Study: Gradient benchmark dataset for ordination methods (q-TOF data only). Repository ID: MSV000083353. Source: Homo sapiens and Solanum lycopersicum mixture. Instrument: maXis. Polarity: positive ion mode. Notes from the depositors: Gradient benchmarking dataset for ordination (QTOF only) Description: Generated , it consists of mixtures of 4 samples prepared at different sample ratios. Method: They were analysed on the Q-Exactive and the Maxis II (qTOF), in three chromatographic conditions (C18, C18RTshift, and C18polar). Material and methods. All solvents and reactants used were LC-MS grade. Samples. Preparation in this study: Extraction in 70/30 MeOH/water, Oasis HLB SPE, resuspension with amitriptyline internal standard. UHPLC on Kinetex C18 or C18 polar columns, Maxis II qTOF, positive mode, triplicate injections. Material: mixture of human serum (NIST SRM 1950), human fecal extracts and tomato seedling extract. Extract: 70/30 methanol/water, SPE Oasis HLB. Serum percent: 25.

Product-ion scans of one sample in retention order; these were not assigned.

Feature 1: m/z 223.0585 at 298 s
(135.042,154) / (155.973,152) / (165.087,162) / (169.034,338) / (171.012,162) / (178.964,235) / (189.028,172) / (190.999,999) / (191.999,183) / (207.034,681) / (208.032,162) / (209.008,934) / (210.011,305)

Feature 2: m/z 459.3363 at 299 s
(95.084,156) / (175.146,225) / (177.163,999) / (178.167,166) / (187.147,216) / (189.163,417) / (195.003,212) / (205.159,190) / (219.175,337) / (299.260,773) / (308.942,165) / (419.219,964) / (435.178,333) / (459.343,267)

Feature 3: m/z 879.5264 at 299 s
(155.009,31) / (216.064,51) / (268.263,56) / (299.257,999) / (300.262,205) / (379.225,87) / (422.266,277) / (423.271,68) / (440.277,769) / (441.281,159) / (442.283,22)

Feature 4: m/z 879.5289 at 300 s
(216.063,55) / (268.263,63) / (299.258,999) / (300.260,171) / (301.263,24) / (379.226,96) / (380.225,26) / (422.265,170) / (423.270,53) / (440.277,562) / (441.281,144) / (442.282,20)

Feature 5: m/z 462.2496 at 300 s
(149.093,61) / (151.074,117) / (176.990,76) / (177.162,74) / (191.106,98) / (195.001,175) / (299.258,642) / (300.260,92) / (308.946,122) / (339.253,98) / (401.208,106) / (419.217,999) / (420.223,200) / (435.185,63)

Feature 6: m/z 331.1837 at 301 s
(173.058,231) / (191.106,320) / (197.096,240) / (203.107,135) / (205.122,117) / (215.106,999) / (216.110,175) / (217.122,110) / (225.127,283) / (229.122,172) / (243.137,215) / (267.174,328) / (285.185,405) / (286.187,103)

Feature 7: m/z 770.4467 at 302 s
(268.266,98) / (285.190,228) / (299.202,76) / (299.260,999) / (300.261,198) / (331.188,109) / (353.165,94) / (422.264,157) / (437.195,76) / (439.311,61) / (440.275,189) / (441.280,142) / (441.334,143) / (606.415,81)

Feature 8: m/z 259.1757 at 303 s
(122.095,220) / (134.096,365) / (170.091,141) / (188.106,263) / (190.964,143) / (200.097,188) / (215.119,999) / (216.122,238) / (227.127,132) / (229.133,167) / (230.141,616) / (231.148,176) / (242.157,135) / (259.178,265)

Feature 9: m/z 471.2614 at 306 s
(98.984,92) / (109.102,85) / (135.114,62) / (155.008,134) / (165.087,59) / (173.018,44) / (187.146,49) / (189.163,65) / (191.175,47) / (201.163,63) / (203.178,75) / (225.221,65) / (299.258,999) / (300.258,213)

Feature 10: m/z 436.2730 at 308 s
(93.067,63) / (109.100,61) / (110.100,45) / (147.115,74) / (149.133,46) / (155.009,95) / (161.133,90) / (185.133,48) / (264.267,999) / (265.272,188) / (282.277,361) / (283.278,74) / (373.226,56) / (436.279,98)

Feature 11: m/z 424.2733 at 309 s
(108.042,69) / (126.055,37) / (130.079,42) / (149.093,54) / (155.009,56) / (187.150,37) / (252.267,999) / (253.270,174) / (266.280,40) / (270.275,217) / (271.286,52) / (322.306,87) / (331.211,37) / (350.248,68)

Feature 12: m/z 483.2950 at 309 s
(97.101,128) / (104.106,166) / (142.075,134) / (151.075,403) / (157.101,174) / (165.089,167) / (177.094,185) / (184.075,782) / (191.115,159) / (233.146,333) / (261.191,140) / (333.242,999) / (334.245,205) / (481.297,159)

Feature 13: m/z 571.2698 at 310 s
(124.998,49) / (135.042,65) / (143.053,57) / (171.040,40) / (173.056,43) / (184.075,89) / (201.054,999) / (202.057,149) / (286.145,950) / (287.147,179) / (393.976,42) / (455.183,48) / (473.198,98) / (569.391,53)

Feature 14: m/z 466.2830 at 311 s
(109.099,44) / (121.101,68) / (135.114,60) / (149.131,55) / (151.077,357) / (155.010,97) / (163.147,44) / (177.089,76) / (191.104,164) / (205.122,52) / (294.275,56) / (325.275,999) / (326.278,210) / (327.281,47)

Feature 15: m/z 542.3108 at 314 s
(104.105,295) / (105.109,29) / (146.981,215) / (184.073,206) / (337.206,21) / (337.274,140) / (338.276,35) / (439.216,28) / (473.204,36) / (483.249,999) / (484.254,285) / (485.257,53) / (502.326,22)

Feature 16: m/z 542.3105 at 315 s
(86.095,36) / (104.106,424) / (124.999,49) / (146.981,217) / (184.073,879) / (185.076,28) / (337.206,29) / (337.276,177) / (338.278,40) / (483.248,999) / (484.253,248) / (485.258,44) / (502.330,27) / (526.328,32)

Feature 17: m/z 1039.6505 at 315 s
(104.105,120) / (184.073,258) / (502.331,61) / (520.341,999) / (521.343,264) / (522.347,47) / (542.323,41)

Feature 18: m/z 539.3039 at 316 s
(104.106,409) / (146.980,226) / (184.074,109) / (240.100,47) / (319.190,20) / (337.207,97) / (337.273,179) / (359.257,24) / (439.223,36) / (473.199,88) / (483.248,999) / (484.249,37) / (502.329,56) / (503.333,24)

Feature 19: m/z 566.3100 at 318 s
(86.095,53) / (104.105,319) / (125.000,43) / (146.982,117) / (151.074,23) / (184.072,999) / (185.076,50) / (343.190,23) / (361.270,27) / (383.256,39) / (463.223,29) / (507.245,437) / (508.253,110) / (550.331,26)

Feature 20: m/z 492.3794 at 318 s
(86.095,37) / (104.106,999) / (105.110,44) / (132.101,214) / (134.107,39) / (135.116,65) / (149.095,47) / (157.101,35) / (165.089,41) / (179.068,94) / (184.071,93) / (211.132,30) / (399.227,28) / (437.202,33)

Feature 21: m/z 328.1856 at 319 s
(95.047,30) / (103.053,340) / (104.058,37) / (107.081,44) / (120.086,37) / (131.048,999) / (132.051,138) / (135.043,117) / (145.098,36) / (148.993,32) / (152.105,41) / (157.062,34) / (161.058,172) / (229.120,31)

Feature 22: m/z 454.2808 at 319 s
(95.084,50) / (98.983,195) / (109.101,30) / (135.081,35) / (137.058,43) / (155.009,479) / (175.113,39) / (201.163,34) / (239.238,37) / (257.248,112) / (258.251,39) / (282.281,57) / (313.274,999) / (314.277,254)

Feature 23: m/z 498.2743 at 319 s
(95.085,101) / (98.980,67) / (124.997,65) / (155.009,235) / (179.068,75) / (184.072,206) / (198.973,77) / (203.184,70) / (313.272,999) / (314.280,273) / (326.266,126) / (327.269,62) / (337.274,129) / (407.186,65)

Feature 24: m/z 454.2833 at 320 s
(95.085,56) / (98.982,43) / (109.099,35) / (123.116,31) / (155.010,106) / (239.236,68) / (257.248,122) / (258.250,24) / (282.279,99) / (313.274,999) / (314.278,216)

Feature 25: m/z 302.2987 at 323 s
(109.098,70) / (123.121,100) / (135.109,67) / (145.098,72) / (254.284,999) / (255.286,185) / (266.239,65) / (266.284,245) / (282.281,580) / (283.278,320) / (284.295,570) / (285.297,162) / (300.293,185) / (302.297,72)

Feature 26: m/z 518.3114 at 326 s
(86.096,21) / (104.106,234) / (105.109,28) / (124.998,36) / (146.981,384) / (184.073,999) / (185.077,27) / (240.101,31) / (257.246,33) / (258.111,26) / (313.273,456) / (314.277,84) / (459.247,196) / (460.249,47)

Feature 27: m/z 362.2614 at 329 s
(86.095,356) / (87.097,135) / (107.049,312) / (123.043,999) / (163.075,115) / (164.076,121) / (174.974,121) / (259.173,203) / (307.153,112) / (319.194,141) / (337.206,231) / (338.209,163) / (345.209,119) / (360.217,116)

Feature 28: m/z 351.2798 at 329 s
(95.085,295) / (98.974,961) / (109.098,421) / (119.082,437) / (135.119,305) / (144.087,270) / (147.121,408) / (158.997,999) / (161.134,471) / (177.006,848) / (194.060,317) / (247.934,292) / (265.269,327) / (309.288,700)

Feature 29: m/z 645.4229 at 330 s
(158.995,23) / (203.052,999) / (204.057,99) / (219.018,32) / (465.371,494) / (466.374,116) / (467.380,29) / (622.039,29)

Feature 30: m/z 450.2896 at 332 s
(109.101,64) / (147.111,60) / (149.093,97) / (165.091,242) / (278.284,999) / (279.286,135) / (282.270,116) / (296.295,318) / (297.294,87) / (313.276,133) / (376.262,82) / (432.288,63) / (448.356,71) / (450.292,73)

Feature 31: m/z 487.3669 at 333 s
(97.100,66) / (109.100,109) / (149.093,160) / (155.009,170) / (165.094,71) / (203.108,72) / (265.157,68) / (271.981,132) / (313.273,999) / (314.276,315) / (344.295,100) / (449.200,164) / (485.286,72) / (485.338,77)

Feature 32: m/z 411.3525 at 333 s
(121.100,87) / (149.094,999) / (150.097,105) / (165.089,61) / (174.098,41) / (174.114,49) / (175.110,309) / (175.158,47) / (188.117,56) / (189.128,622) / (190.125,110) / (201.126,76) / (203.144,107) / (298.275,64)

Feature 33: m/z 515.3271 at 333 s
(162.112,159) / (184.075,73) / (186.063,39) / (217.950,65) / (256.261,50) / (292.977,41) / (323.263,61) / (351.215,47) / (351.251,157) / (365.081,42) / (369.149,42) / (496.326,51) / (513.341,102) / (515.334,999)

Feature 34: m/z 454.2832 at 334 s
(98.983,21) / (155.010,46) / (239.236,33) / (282.279,183) / (283.281,37) / (313.273,999) / (314.277,190)

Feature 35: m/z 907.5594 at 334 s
(155.010,20) / (216.063,60) / (282.277,61) / (313.273,999) / (314.277,193) / (393.241,95) / (394.239,20) / (436.283,270) / (437.286,66) / (454.293,778) / (455.296,179) / (456.296,29)

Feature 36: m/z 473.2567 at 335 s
(161.133,174) / (165.090,299) / (195.003,285) / (228.980,225) / (255.211,743) / (308.944,420) / (313.274,830) / (365.281,236) / (394.309,232) / (412.320,544) / (413.326,260) / (433.231,999) / (449.198,428) / (467.210,188)

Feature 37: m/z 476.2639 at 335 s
(120.964,66) / (165.090,402) / (195.001,256) / (228.980,97) / (308.946,101) / (313.273,741) / (314.276,137) / (353.264,81) / (364.969,82) / (415.221,188) / (433.231,999) / (434.237,224) / (449.197,150) / (473.336,69)

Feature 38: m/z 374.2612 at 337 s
(95.084,30) / (107.047,71) / (121.100,41) / (123.043,999) / (124.047,105) / (137.059,41) / (145.063,57) / (147.079,46) / (149.059,140) / (163.075,206) / (177.091,28) / (203.106,26) / (301.182,73) / (302.187,30)

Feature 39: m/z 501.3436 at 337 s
(104.107,815) / (165.086,159) / (184.073,614) / (185.073,247) / (186.077,211) / (203.067,461) / (231.210,151) / (337.270,999) / (338.280,395) / (345.176,149) / (363.294,169) / (498.337,144) / (499.340,713) / (499.377,590)

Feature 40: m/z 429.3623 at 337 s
(95.083,74) / (105.067,68) / (121.100,86) / (145.099,49) / (149.095,999) / (150.099,145) / (154.941,46) / (161.093,63) / (161.132,89) / (174.102,122) / (175.111,117) / (189.128,819) / (202.130,43) / (203.141,215)

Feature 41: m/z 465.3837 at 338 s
(121.100,41) / (147.114,24) / (149.095,891) / (150.099,136) / (160.082,27) / (165.091,52) / (174.103,47) / (175.109,168) / (176.116,30) / (189.127,999) / (190.131,97) / (203.144,116) / (204.145,23) / (411.364,54)

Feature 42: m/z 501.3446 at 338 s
(86.097,50) / (104.106,302) / (105.109,123) / (124.999,96) / (184.073,999) / (185.076,468) / (186.076,326) / (187.080,41) / (203.069,92) / (313.275,51) / (337.270,174) / (363.284,46) / (498.342,143) / (499.343,162)

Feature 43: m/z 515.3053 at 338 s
(86.094,40) / (104.106,448) / (146.980,215) / (184.072,111) / (216.978,61) / (240.099,56) / (313.273,330) / (314.275,34) / (334.964,31) / (449.206,40) / (459.248,999) / (460.253,46) / (478.257,59) / (478.331,105)

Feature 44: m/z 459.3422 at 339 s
(116.070,377) / (133.103,148) / (158.084,143) / (165.091,999) / (173.130,178) / (175.147,180) / (191.179,206) / (203.179,93) / (205.121,155) / (380.314,193) / (381.319,146) / (398.323,288) / (399.325,123) / (457.401,827)

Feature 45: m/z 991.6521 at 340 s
(104.105,91) / (184.072,212) / (478.329,54) / (496.340,999) / (497.343,251) / (498.346,39)

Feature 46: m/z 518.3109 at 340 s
(104.106,298) / (146.981,190) / (184.072,46) / (313.274,246) / (314.278,47) / (415.221,27) / (459.248,999) / (460.251,240) / (461.254,34) / (478.330,36)

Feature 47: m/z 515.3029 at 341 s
(86.095,41) / (104.105,599) / (146.981,238) / (184.073,114) / (198.966,48) / (216.980,77) / (240.099,36) / (313.273,370) / (334.963,32) / (415.224,31) / (449.198,46) / (459.248,999) / (460.251,47) / (478.329,127)

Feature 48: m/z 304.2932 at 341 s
(91.031,21) / (91.052,330) / (92.055,24) / (97.101,24) / (172.954,58) / (190.962,49) / (212.237,999) / (213.241,160) / (228.981,49) / (246.992,26) / (254.279,25) / (256.006,24)

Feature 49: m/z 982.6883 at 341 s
(104.105,230) / (184.073,256) / (459.247,332) / (460.251,87) / (478.330,50) / (496.340,658) / (497.342,202) / (498.347,47) / (518.321,999) / (519.325,259) / (520.324,52)

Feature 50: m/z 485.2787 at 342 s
(98.983,100) / (109.100,32) / (155.009,163) / (173.022,61) / (239.237,43) / (257.247,41) / (313.274,999) / (314.277,205) / (315.276,31)

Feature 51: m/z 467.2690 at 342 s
(98.983,27) / (149.095,902) / (150.098,123) / (155.009,178) / (174.101,57) / (175.111,181) / (176.114,34) / (189.127,999) / (190.130,148) / (203.143,97) / (204.145,35) / (313.274,137) / (411.358,77) / (412.369,26)

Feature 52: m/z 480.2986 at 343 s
(93.068,47) / (109.101,59) / (111.116,42) / (121.098,41) / (135.115,88) / (149.096,57) / (149.131,70) / (165.090,764) / (166.094,166) / (184.068,51) / (205.121,70) / (308.295,85) / (339.289,999) / (340.296,187)

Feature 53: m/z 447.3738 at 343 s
(95.086,23) / (149.096,999) / (150.099,126) / (161.093,39) / (174.102,67) / (175.113,126) / (189.127,621) / (190.132,76) / (191.142,44) / (203.144,118) / (208.167,25) / (217.158,35) / (411.366,41) / (419.170,24)

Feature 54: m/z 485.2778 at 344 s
(95.086,31) / (98.983,58) / (109.099,29) / (155.009,139) / (173.019,64) / (184.073,32) / (239.233,37) / (247.058,21) / (313.273,999) / (314.277,181) / (315.280,34)

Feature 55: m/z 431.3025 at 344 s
(116.030,103) / (145.060,175) / (145.102,65) / (149.096,999) / (150.099,142) / (161.131,192) / (175.112,166) / (185.133,77) / (189.127,552) / (203.138,69) / (253.192,94) / (273.221,74) / (280.258,83) / (397.306,86)

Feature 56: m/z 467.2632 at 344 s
(98.985,90) / (149.055,89) / (149.095,999) / (150.101,90) / (151.072,64) / (155.009,91) / (174.102,93) / (175.113,124) / (189.128,612) / (190.132,62) / (191.105,79) / (203.145,84) / (313.276,274) / (327.292,82)

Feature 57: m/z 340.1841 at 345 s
(84.081,96) / (103.054,339) / (112.074,746) / (113.077,90) / (131.048,999) / (132.052,290) / (135.042,106) / (138.090,300) / (161.059,274) / (164.106,476) / (165.110,76) / (178.123,210) / (179.129,465) / (197.095,94)

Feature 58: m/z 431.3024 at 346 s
(106.049,412) / (116.033,142) / (135.117,80) / (145.060,999) / (147.118,62) / (149.096,369) / (163.070,122) / (189.126,283) / (233.227,129) / (251.235,143) / (273.220,65) / (280.263,280) / (281.264,80) / (326.268,110)

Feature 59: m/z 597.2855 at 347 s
(112.075,190) / (135.043,109) / (143.047,56) / (169.064,167) / (170.069,61) / (197.058,118) / (199.074,191) / (201.054,973) / (202.060,103) / (227.069,605) / (228.074,98) / (286.144,999) / (287.145,245) / (312.156,256)

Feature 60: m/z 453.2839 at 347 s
(107.085,92) / (128.030,299) / (155.010,104) / (175.146,111) / (176.104,93) / (213.017,152) / (227.062,183) / (282.273,151) / (313.272,399) / (366.261,999) / (367.267,299) / (368.214,104) / (435.291,403) / (436.294,186)

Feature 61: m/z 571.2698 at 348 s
(112.074,547) / (135.044,102) / (175.037,170) / (201.055,679) / (260.130,288) / (286.143,999) / (287.143,113) / (310.141,170) / (338.139,150) / (345.111,137) / (373.109,131) / (458.197,575) / (459.197,234) / (486.188,130)

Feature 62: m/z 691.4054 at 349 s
(123.039,70) / (217.160,72) / (235.172,22) / (257.098,21) / (257.151,999) / (258.154,155) / (259.158,22) / (275.160,78) / (298.176,23) / (357.204,576) / (358.207,170) / (540.008,24) / (602.029,21) / (689.451,39)

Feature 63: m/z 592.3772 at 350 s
(115.084,57) / (122.026,23) / (157.098,59) / (158.082,71) / (182.093,129) / (199.120,175) / (200.102,41) / (217.128,999) / (218.128,128) / (242.161,37) / (261.094,65) / (308.124,25) / (320.138,91) / (321.145,25)

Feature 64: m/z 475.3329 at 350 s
(109.096,67) / (137.093,96) / (149.094,155) / (149.132,67) / (161.128,68) / (165.091,999) / (166.092,76) / (177.093,147) / (201.127,92) / (203.103,107) / (205.123,288) / (223.149,65) / (227.149,67) / (439.320,98)

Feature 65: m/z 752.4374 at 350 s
(162.021,176) / (165.090,354) / (179.048,507) / (179.102,28) / (180.048,27) / (181.047,34) / (233.059,286) / (245.057,41) / (291.063,58) / (308.091,999) / (309.090,142) / (310.097,44) / (427.358,91) / (428.359,27)

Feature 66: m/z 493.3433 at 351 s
(95.082,42) / (104.107,200) / (124.998,36) / (165.091,459) / (166.095,36) / (184.073,999) / (191.109,38) / (203.105,64) / (205.123,151) / (258.106,38) / (313.270,52) / (439.321,62) / (478.335,42) / (491.390,41)

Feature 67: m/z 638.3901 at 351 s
(116.051,42) / (134.059,999) / (135.062,104) / (152.069,822) / (153.072,110) / (175.108,33) / (187.149,45) / (201.163,43) / (203.145,36) / (205.163,44) / (451.326,39) / (602.026,51) / (635.387,37) / (636.400,68)

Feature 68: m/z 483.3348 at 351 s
(95.084,50) / (98.980,44) / (121.099,50) / (149.131,43) / (155.009,111) / (165.092,315) / (166.095,192) / (247.237,43) / (265.250,91) / (308.296,185) / (309.294,78) / (313.276,59) / (339.289,999) / (340.293,307)

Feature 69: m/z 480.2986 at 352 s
(109.100,49) / (121.100,37) / (137.094,70) / (155.010,56) / (165.090,760) / (166.093,66) / (173.020,48) / (205.123,40) / (216.063,26) / (265.252,35) / (308.294,205) / (309.294,45) / (339.289,999) / (340.293,230)

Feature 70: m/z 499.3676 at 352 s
(86.096,51) / (104.105,142) / (125.000,77) / (165.089,127) / (184.073,999) / (185.074,82) / (202.016,52) / (337.271,171) / (339.292,65) / (415.317,81) / (459.247,280) / (469.365,137) / (475.212,110) / (497.354,94)

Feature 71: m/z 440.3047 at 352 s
(109.101,107) / (119.084,90) / (121.095,98) / (137.097,100) / (147.113,147) / (149.129,139) / (151.075,86) / (159.116,217) / (165.091,999) / (171.116,88) / (175.148,86) / (187.148,90) / (189.164,168) / (191.179,96)

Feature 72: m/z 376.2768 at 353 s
(107.046,63) / (107.084,42) / (123.043,999) / (124.045,45) / (135.117,43) / (137.061,46) / (145.065,65) / (149.060,232) / (159.078,37) / (163.072,208) / (177.091,51) / (191.180,48) / (285.180,53) / (303.197,117)

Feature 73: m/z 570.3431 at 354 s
(86.097,74) / (104.105,117) / (112.077,61) / (124.997,131) / (135.082,53) / (145.102,44) / (184.073,999) / (201.056,56) / (228.978,74) / (286.145,46) / (457.200,61) / (475.215,184) / (486.194,60) / (491.189,52)

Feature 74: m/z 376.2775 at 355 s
(107.047,66) / (123.043,999) / (124.047,96) / (133.064,26) / (137.059,33) / (145.066,23) / (147.081,47) / (149.059,141) / (149.133,22) / (163.076,103) / (177.090,21) / (191.173,24) / (303.195,87)

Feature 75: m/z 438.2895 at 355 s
(155.011,52) / (227.176,20) / (266.284,999) / (267.287,195) / (284.294,192) / (285.302,31) / (364.261,65) / (420.289,53)

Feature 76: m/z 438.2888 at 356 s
(98.981,21) / (155.009,39) / (266.284,999) / (267.288,187) / (284.294,210) / (285.298,38) / (364.262,49) / (420.286,26)

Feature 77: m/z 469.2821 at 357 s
(95.084,37) / (98.983,344) / (111.114,31) / (149.097,87) / (150.099,86) / (155.009,999) / (156.016,74) / (175.104,38) / (189.128,57) / (190.130,128) / (211.039,32) / (229.050,40) / (296.296,30) / (327.289,108)

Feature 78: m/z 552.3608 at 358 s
(137.058,88) / (151.074,999) / (165.088,80) / (177.090,200) / (184.075,122) / (191.106,631) / (192.112,85) / (205.121,194) / (217.118,68) / (345.195,83) / (413.342,188) / (451.213,137) / (473.354,70) / (475.211,66)

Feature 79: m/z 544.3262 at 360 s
(86.096,28) / (104.105,279) / (105.110,31) / (146.981,153) / (184.072,246) / (216.980,27) / (339.225,34) / (339.291,188) / (340.291,57) / (441.237,47) / (485.263,999) / (486.268,212) / (487.272,51) / (504.345,30)

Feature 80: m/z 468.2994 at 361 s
(98.984,283) / (109.102,128) / (149.094,339) / (155.010,618) / (175.147,140) / (177.162,239) / (189.127,405) / (189.163,200) / (201.164,162) / (205.157,192) / (215.181,124) / (296.294,193) / (327.290,999) / (328.292,253)

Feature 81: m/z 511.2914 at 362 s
(95.083,29) / (98.983,102) / (107.083,24) / (109.098,29) / (121.099,24) / (123.117,25) / (149.133,23) / (155.008,138) / (173.021,90) / (184.073,55) / (247.242,32) / (265.250,51) / (339.289,999) / (340.293,220)

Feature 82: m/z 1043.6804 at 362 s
(104.104,106) / (173.080,47) / (184.071,280) / (185.074,40) / (339.285,33) / (504.299,26) / (504.351,38) / (522.355,999) / (523.357,268) / (524.358,49) / (533.284,85) / (534.283,36) / (544.350,59) / (624.308,27)

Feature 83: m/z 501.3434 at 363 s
(104.103,151) / (123.044,98) / (149.092,113) / (188.999,93) / (255.194,206) / (259.182,99) / (313.141,97) / (347.257,99) / (415.321,119) / (443.254,557) / (445.274,97) / (469.356,123) / (498.364,107) / (499.377,999)

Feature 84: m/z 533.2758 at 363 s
(120.968,71) / (176.991,658) / (184.072,96) / (195.002,999) / (265.248,59) / (269.036,277) / (339.287,918) / (340.290,128) / (441.237,158) / (459.250,71) / (475.215,120) / (515.275,62) / (531.354,97) / (533.282,460)

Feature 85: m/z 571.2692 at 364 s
(112.074,380) / (192.102,660) / (201.053,538) / (225.053,306) / (310.144,591) / (336.159,425) / (338.139,466) / (345.110,248) / (373.107,661) / (374.109,203) / (401.104,330) / (458.194,380) / (486.192,999) / (487.194,367)

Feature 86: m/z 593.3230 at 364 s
(180.101,381) / (181.104,38) / (273.159,22) / (299.137,33) / (301.154,999) / (302.158,182) / (308.126,141) / (309.127,30) / (466.231,32) / (467.235,21)

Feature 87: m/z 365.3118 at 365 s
(143.085,211) / (145.100,205) / (169.102,303) / (170.106,624) / (171.115,535) / (183.116,345) / (184.125,309) / (196.126,334) / (210.140,286) / (211.146,999) / (252.186,284) / (283.242,481) / (297.259,210) / (309.259,289)

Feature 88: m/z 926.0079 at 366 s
(171.112,168) / (183.148,192) / (260.159,162) / (274.084,240) / (371.139,899) / (372.142,173) / (456.224,299) / (484.223,999) / (485.226,216) / (491.286,160) / (597.306,572) / (598.309,251) / (668.343,350) / (739.383,236)

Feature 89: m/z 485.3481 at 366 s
(110.060,312) / (173.131,209) / (184.073,224) / (187.035,999) / (187.145,192) / (189.163,202) / (192.100,279) / (201.161,161) / (209.077,160) / (213.160,239) / (215.174,269) / (321.273,877) / (339.262,184) / (448.320,281)

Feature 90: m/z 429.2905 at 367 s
(121.064,268) / (125.095,211) / (149.095,335) / (173.096,264) / (181.122,306) / (183.117,240) / (185.132,210) / (267.175,380) / (285.183,365) / (297.222,251) / (315.228,291) / (393.278,404) / (411.290,999) / (412.290,318)

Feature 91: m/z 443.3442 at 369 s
(95.085,179) / (109.097,189) / (149.095,189) / (149.133,128) / (151.076,121) / (161.132,266) / (165.090,999) / (166.095,232) / (177.095,213) / (189.163,143) / (203.109,258) / (203.182,118) / (205.117,230) / (441.341,151)
